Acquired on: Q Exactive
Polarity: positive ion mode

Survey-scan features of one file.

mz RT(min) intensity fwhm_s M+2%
616.151 10.33 8.4e4 13 -
145.063 10.33 7.1e4 13 -
231.061 10.33 6.3e4 10 -
324.058 10.33 5.6e4 15 -
319.077 10.33 4.8e4 21 -
230.066 10.35 5.1e5 22 -
757.087 10.35 2.3e5 13 32
249.119 10.35 1.8e5 16 -
205.045 10.35 1.5e5 15 -
210.061 10.35 1.3e5 25 -
168.065 10.35 1.0e5 16 -
205.191 10.35 7.6e4 72 -
291.640 10.35 6.3e4 10 -
128.071 10.35 5.5e4 16 -
236.124 10.35 5.3e4 13 -
325.056 10.35 4.7e4 10 -
326.053 10.35 4.5e4 9 -
203.066 10.38 1.1e5 106 -
233.076 10.38 8.0e4 118 -
156.029 10.38 4.9e4 28 -
241.031 10.40 3.7e5 13 -
292.113 10.40 3.6e5 28 -
136.062 10.40 3.4e5 52 -
248.042 10.40 1.9e5 14 -
276.118 10.40 7.0e4 18 -
257.076 10.40 6.4e4 21 -
93.021 10.40 5.4e4 78 -
857.122 10.40 4.7e4 12 -
856.125 10.40 4.4e4 10 -
277.116 10.43 5.8e5 15 -
251.041 10.43 3.5e5 14 -
158.154 10.43 1.6e5 198 -
367.093 10.43 1.4e5 53 -
86.096 10.43 8.4e4 47 -
259.105 10.43 8.3e4 13 -
262.151 10.43 6.1e4 38 -
250.044 10.43 4.9e4 15 -
271.027 10.45 2.9e5 15 -
235.092 10.45 2.7e5 17 -
277.139 10.45 2.5e5 12 -
360.113 10.45 8.5e4 20 -
315.079 10.45 7.5e4 20 -
164.103 10.45 7.1e4 18 -
118.097 10.45 7.0e4 53 -
324.092 10.45 6.6e4 40 -
442.099 10.45 6.2e4 49 -
130.011 10.45 5.0e4 30 -
235.056 10.45 4.6e4 25 -
207.124 10.45 4.6e4 160 -
88.112 10.48 3.9e5 111 -
213.048 10.48 1.8e5 38 -
176.139 10.48 8.9e4 44 -
296.097 10.48 6.8e4 32 -
347.167 10.48 6.0e4 15 -
260.076 10.50 7.5e4 33 -
287.001 10.50 6.1e4 15 -
174.998 10.50 4.6e4 21 -
156.991 10.50 4.6e4 32 -
268.103 10.53 7.1e4 20 -
351.048 10.53 7.1e4 11 -
232.140 10.55 3.1e5 20 -
337.087 10.55 1.3e5 17 -
255.009 10.55 1.1e5 18 -
92.071 10.55 7.4e4 36 -
291.082 10.55 5.2e4 20 -
252.993 10.58 1.1e5 27 -
209.003 10.58 6.6e4 9 -
243.058 10.58 5.1e4 15 -
142.027 10.58 4.4e4 11 -
165.114 10.60 1.0e5 248 -
414.077 10.60 5.7e4 14 -
263.100 10.60 4.8e4 15 -
221.077 10.63 3.5e5 20 -
204.134 10.63 1.3e5 21 -
204.050 10.63 6.4e4 14 -
181.009 10.63 5.8e4 26 -
236.076 10.63 4.6e4 32 -
143.082 10.63 4.6e4 114 -
264.120 10.65 9.3e4 12 -
319.160 10.68 1.7e5 12 -
70.065 10.68 1.1e5 14 -
270.069 10.68 5.1e4 17 -
199.107 10.68 4.7e4 12 -
221.003 10.68 4.7e4 21 -
290.145 10.70 3.9e5 12 -
184.142 10.70 1.2e5 6 -
868.136 10.70 9.0e4 15 -
72.081 10.70 7.2e4 24 -
217.082 10.70 6.1e4 26 -
245.056 10.70 5.4e4 12 -
379.071 10.70 4.7e4 11 -
387.070 10.73 2.2e5 11 -
357.055 10.73 1.9e5 11 -
307.026 10.73 6.9e4 12 -
155.082 10.73 6.2e4 21 -
319.063 10.73 5.6e4 15 -
424.103 10.73 5.2e4 17 -
246.001 10.73 4.5e4 14 -
527.159 10.73 4.5e4 12 -
465.182 10.73 4.4e4 14 -
